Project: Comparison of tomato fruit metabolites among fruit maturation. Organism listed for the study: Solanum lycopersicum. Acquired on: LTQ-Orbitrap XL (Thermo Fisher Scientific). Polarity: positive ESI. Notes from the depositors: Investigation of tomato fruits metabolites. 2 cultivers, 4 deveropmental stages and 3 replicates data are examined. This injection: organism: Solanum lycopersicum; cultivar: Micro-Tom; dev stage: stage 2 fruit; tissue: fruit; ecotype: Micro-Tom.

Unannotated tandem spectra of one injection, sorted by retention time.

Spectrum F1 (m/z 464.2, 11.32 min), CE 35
| m/z | rel. int. |
|---|---|
| 284.6 | 100 |
| 324.5 | 28 |
| 446.5 | 12 |
| 445.7 | 8 |
| 464.6 | 5 |
| 162.7 | 3 |

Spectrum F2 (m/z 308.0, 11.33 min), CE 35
| m/z | rel. int. |
|---|---|
| 298.7 | 100 |
| 297.9 | 85 |
| 261.7 | 56 |
| 262.9 | 54 |
| 231.1 | 52 |
| 288.9 | 40 |
| 281.9 | 33 |
| 277.7 | 28 |
| 279.8 | 21 |
| 249.8 | 19 |
| 203.9 | 11 |
| 297.1 | 11 |
| 271.3 | 10 |
| 140.9 | 9 |

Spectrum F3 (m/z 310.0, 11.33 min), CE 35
| m/z | rel. int. |
|---|---|
| 291.7 | 100 |
| 251.8 | 20 |
| 275.2 | 17 |
| 282.7 | 11 |
| 264.1 | 8 |
| 256.8 | 3 |

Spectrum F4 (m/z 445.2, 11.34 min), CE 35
| m/z | rel. int. |
|---|---|
| 427.7 | 100 |
| 294.5 | 35 |
| 295.7 | 11 |
| 265.6 | 4 |
| 398.6 | 3 |

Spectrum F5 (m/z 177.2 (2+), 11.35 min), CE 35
| m/z | rel. int. |
|---|---|
| 177.3 | 100 |
| 168.4 | 8 |

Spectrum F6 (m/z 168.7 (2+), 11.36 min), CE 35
| m/z | rel. int. |
|---|---|
| 168.3 | 100 |

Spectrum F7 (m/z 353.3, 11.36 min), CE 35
| m/z | rel. int. |
|---|---|
| 352.9 | 100 |

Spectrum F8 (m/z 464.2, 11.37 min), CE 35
| m/z | rel. int. |
|---|---|
| 284.5 | 100 |
| 324.7 | 22 |
| 446.5 | 13 |
| 445.9 | 9 |
| 464.6 | 4 |
| 323.9 | 4 |
| 162.6 | 3 |

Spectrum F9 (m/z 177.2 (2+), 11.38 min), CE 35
| m/z | rel. int. |
|---|---|
| 168.4 | 100 |

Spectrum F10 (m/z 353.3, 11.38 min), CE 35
| m/z | rel. int. |
|---|---|
| 352.9 | 100 |

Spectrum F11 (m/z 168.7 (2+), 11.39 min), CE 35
| m/z | rel. int. |
|---|---|
| 168.3 | 100 |
| 160.2 | 1 |

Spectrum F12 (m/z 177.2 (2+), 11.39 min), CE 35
| m/z | rel. int. |
|---|---|
| 177.2 | 100 |
| 168.4 | 2 |

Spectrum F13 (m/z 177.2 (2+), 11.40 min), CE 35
| m/z | rel. int. |
|---|---|
| 177.3 | 100 |
| 168.5 | 14 |

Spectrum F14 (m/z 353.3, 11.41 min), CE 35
| m/z | rel. int. |
|---|---|
| 352.9 | 100 |

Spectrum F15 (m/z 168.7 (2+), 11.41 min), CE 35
| m/z | rel. int. |
|---|---|
| 168.3 | 100 |

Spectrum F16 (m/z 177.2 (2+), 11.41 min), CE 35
| m/z | rel. int. |
|---|---|
| 177.2 | 100 |
| 168.1 | 3 |

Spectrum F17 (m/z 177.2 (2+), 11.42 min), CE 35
| m/z | rel. int. |
|---|---|
| 176.7 | 100 |

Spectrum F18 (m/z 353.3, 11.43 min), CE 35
| m/z | rel. int. |
|---|---|
| 352.9 | 100 |

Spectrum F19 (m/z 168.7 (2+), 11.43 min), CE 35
| m/z | rel. int. |
|---|---|
| 160.3 | 100 |

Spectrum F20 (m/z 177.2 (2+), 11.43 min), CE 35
| m/z | rel. int. |
|---|---|
| 177.2 | 100 |
| 168.3 | 3 |

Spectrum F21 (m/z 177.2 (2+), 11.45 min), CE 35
| m/z | rel. int. |
|---|---|
| 176.7 | 100 |
| 177.3 | 4 |

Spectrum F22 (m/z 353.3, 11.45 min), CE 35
| m/z | rel. int. |
|---|---|
| 352.9 | 100 |

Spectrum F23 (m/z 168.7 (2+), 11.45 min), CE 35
| m/z | rel. int. |
|---|---|
| 168.2 | 100 |

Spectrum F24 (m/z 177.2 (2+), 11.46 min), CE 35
| m/z | rel. int. |
|---|---|
| 177.2 | 100 |
| 168.2 | 3 |
| 168.8 | 1 |

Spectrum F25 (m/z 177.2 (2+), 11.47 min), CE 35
| m/z | rel. int. |
|---|---|
| 168.4 | 100 |

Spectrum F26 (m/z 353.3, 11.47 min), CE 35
| m/z | rel. int. |
|---|---|
| 352.9 | 100 |

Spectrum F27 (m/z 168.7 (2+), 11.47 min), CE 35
| m/z | rel. int. |
|---|---|
| 168.3 | 100 |

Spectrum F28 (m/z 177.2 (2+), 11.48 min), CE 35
| m/z | rel. int. |
|---|---|
| 177.2 | 100 |
| 168.3 | 1 |
| 168.9 | 1 |

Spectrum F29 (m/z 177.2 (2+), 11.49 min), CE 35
| m/z | rel. int. |
|---|---|
| 168.2 | 100 |

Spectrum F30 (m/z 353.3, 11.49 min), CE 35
| m/z | rel. int. |
|---|---|
| 352.9 | 100 |

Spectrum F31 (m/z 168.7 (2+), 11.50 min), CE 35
| m/z | rel. int. |
|---|---|
| 168.3 | 100 |

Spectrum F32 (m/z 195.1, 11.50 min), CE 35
| m/z | rel. int. |
|---|---|
| 194.6 | 100 |

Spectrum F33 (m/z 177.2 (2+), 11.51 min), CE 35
| m/z | rel. int. |
|---|---|
| 168.3 | 100 |

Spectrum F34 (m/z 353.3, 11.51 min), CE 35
| m/z | rel. int. |
|---|---|
| 352.9 | 100 |

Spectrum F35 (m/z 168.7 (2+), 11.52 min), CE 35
| m/z | rel. int. |
|---|---|
| 168.3 | 100 |

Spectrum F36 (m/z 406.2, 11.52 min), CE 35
| m/z | rel. int. |
|---|---|
| 226.7 | 100 |
| 388.4 | 48 |
| 387.6 | 9 |

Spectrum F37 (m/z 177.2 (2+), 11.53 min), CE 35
| m/z | rel. int. |
|---|---|
| 168.4 | 100 |

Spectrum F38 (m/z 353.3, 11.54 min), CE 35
| m/z | rel. int. |
|---|---|
| 352.9 | 100 |

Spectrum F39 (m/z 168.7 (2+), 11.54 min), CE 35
| m/z | rel. int. |
|---|---|
| 168.3 | 100 |

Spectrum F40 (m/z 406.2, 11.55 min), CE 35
| m/z | rel. int. |
|---|---|
| 226.6 | 100 |
| 388.4 | 42 |
| 387.8 | 12 |

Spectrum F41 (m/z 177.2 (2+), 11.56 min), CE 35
| m/z | rel. int. |
|---|---|
| 177.3 | 100 |
| 168.2 | 6 |

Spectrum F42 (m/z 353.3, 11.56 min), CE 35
| m/z | rel. int. |
|---|---|
| 352.9 | 100 |

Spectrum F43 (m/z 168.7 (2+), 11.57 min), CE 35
| m/z | rel. int. |
|---|---|
| 168.3 | 100 |

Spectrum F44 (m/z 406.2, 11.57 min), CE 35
| m/z | rel. int. |
|---|---|
| 226.7 | 100 |
| 388.4 | 51 |
| 387.5 | 9 |

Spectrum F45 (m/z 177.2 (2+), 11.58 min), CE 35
| m/z | rel. int. |
|---|---|
| 176.7 | 100 |
| 177.3 | 4 |

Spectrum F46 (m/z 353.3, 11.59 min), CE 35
| m/z | rel. int. |
|---|---|
| 352.9 | 100 |

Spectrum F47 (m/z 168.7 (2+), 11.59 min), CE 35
| m/z | rel. int. |
|---|---|
| 168.3 | 100 |

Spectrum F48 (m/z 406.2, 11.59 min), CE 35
| m/z | rel. int. |
|---|---|
| 226.6 | 100 |
| 388.4 | 48 |
| 387.7 | 15 |

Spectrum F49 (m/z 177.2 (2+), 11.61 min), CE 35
| m/z | rel. int. |
|---|---|
| 176.8 | 100 |
| 168.3 | 1 |

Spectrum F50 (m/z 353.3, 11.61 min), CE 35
| m/z | rel. int. |
|---|---|
| 352.9 | 100 |

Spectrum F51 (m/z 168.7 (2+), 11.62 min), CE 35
| m/z | rel. int. |
|---|---|
| 168.3 | 100 |

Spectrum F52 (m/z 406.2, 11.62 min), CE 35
| m/z | rel. int. |
|---|---|
| 226.7 | 100 |
| 388.3 | 61 |
| 387.3 | 5 |

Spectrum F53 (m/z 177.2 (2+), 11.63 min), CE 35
| m/z | rel. int. |
|---|---|
| 176.8 | 100 |
| 168.4 | 1 |

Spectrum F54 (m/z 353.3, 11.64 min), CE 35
| m/z | rel. int. |
|---|---|
| 352.9 | 100 |

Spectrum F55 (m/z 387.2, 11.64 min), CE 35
| m/z | rel. int. |
|---|---|
| 224.4 | 100 |
| 206.7 | 70 |
| 368.5 | 65 |
| 367.6 | 15 |
| 366.5 | 3 |

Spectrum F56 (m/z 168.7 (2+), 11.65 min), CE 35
| m/z | rel. int. |
|---|---|
| 168.3 | 100 |

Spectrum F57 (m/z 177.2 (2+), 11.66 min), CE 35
| m/z | rel. int. |
|---|---|
| 176.8 | 100 |

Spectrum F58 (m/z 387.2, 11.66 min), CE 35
| m/z | rel. int. |
|---|---|
| 224.4 | 100 |
| 206.6 | 89 |
| 368.4 | 87 |
| 367.6 | 10 |
| 366.7 | 5 |

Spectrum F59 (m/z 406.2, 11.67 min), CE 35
| m/z | rel. int. |
|---|---|
| 226.7 | 100 |
| 388.3 | 68 |
| 387.3 | 8 |

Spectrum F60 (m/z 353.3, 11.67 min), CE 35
| m/z | rel. int. |
|---|---|
| 352.9 | 100 |

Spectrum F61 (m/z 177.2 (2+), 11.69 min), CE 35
| m/z | rel. int. |
|---|---|
| 168.5 | 100 |

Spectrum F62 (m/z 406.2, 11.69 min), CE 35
| m/z | rel. int. |
|---|---|
| 226.7 | 100 |
| 388.3 | 70 |
| 387.3 | 8 |

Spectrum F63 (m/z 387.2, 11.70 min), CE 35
| m/z | rel. int. |
|---|---|
| 368.4 | 100 |
| 224.5 | 96 |
| 206.6 | 88 |
| 367.3 | 6 |
| 366.7 | 3 |

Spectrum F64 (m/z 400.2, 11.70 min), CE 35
| m/z | rel. int. |
|---|---|
| 382.5 | 100 |
| 294.6 | 94 |
| 250.6 | 47 |
| 381.7 | 18 |
| 346.4 | 12 |
| 258.7 | 12 |
| 250.0 | 5 |
| 267.7 | 2 |

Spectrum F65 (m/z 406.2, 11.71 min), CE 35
| m/z | rel. int. |
|---|---|
| 226.7 | 100 |
| 388.2 | 74 |
| 387.2 | 6 |

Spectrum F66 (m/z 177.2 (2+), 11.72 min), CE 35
| m/z | rel. int. |
|---|---|
| 177.3 | 100 |
| 168.5 | 14 |

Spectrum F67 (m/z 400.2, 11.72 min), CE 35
| m/z | rel. int. |
|---|---|
| 382.3 | 100 |
| 294.5 | 82 |
| 250.5 | 47 |
| 346.5 | 11 |
| 258.7 | 11 |
| 220.4 | 4 |
| 345.7 | 3 |
| 267.7 | 2 |

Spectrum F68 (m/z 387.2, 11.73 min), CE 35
| m/z | rel. int. |
|---|---|
| 224.5 | 100 |
| 368.3 | 94 |
| 206.7 | 93 |
| 367.2 | 6 |
| 366.5 | 4 |

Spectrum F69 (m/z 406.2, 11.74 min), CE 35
| m/z | rel. int. |
|---|---|
| 226.7 | 100 |
| 388.3 | 64 |
| 387.4 | 12 |

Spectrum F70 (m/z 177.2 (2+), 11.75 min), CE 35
| m/z | rel. int. |
|---|---|
| 168.4 | 100 |

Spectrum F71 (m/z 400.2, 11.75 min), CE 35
| m/z | rel. int. |
|---|---|
| 382.3 | 100 |
| 294.6 | 84 |
| 250.5 | 47 |
| 258.6 | 12 |
| 346.4 | 9 |
| 381.4 | 6 |
| 400.6 | 6 |
| 249.9 | 6 |

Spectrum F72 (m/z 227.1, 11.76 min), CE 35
| m/z | rel. int. |
|---|---|
| 208.9 | 100 |
| 190.8 | 3 |
| 209.8 | 3 |

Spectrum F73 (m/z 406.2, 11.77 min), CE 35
| m/z | rel. int. |
|---|---|
| 226.7 | 100 |
| 388.3 | 71 |
| 387.1 | 7 |

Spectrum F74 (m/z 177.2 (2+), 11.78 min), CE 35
| m/z | rel. int. |
|---|---|
| 177.2 | 100 |
| 168.5 | 7 |
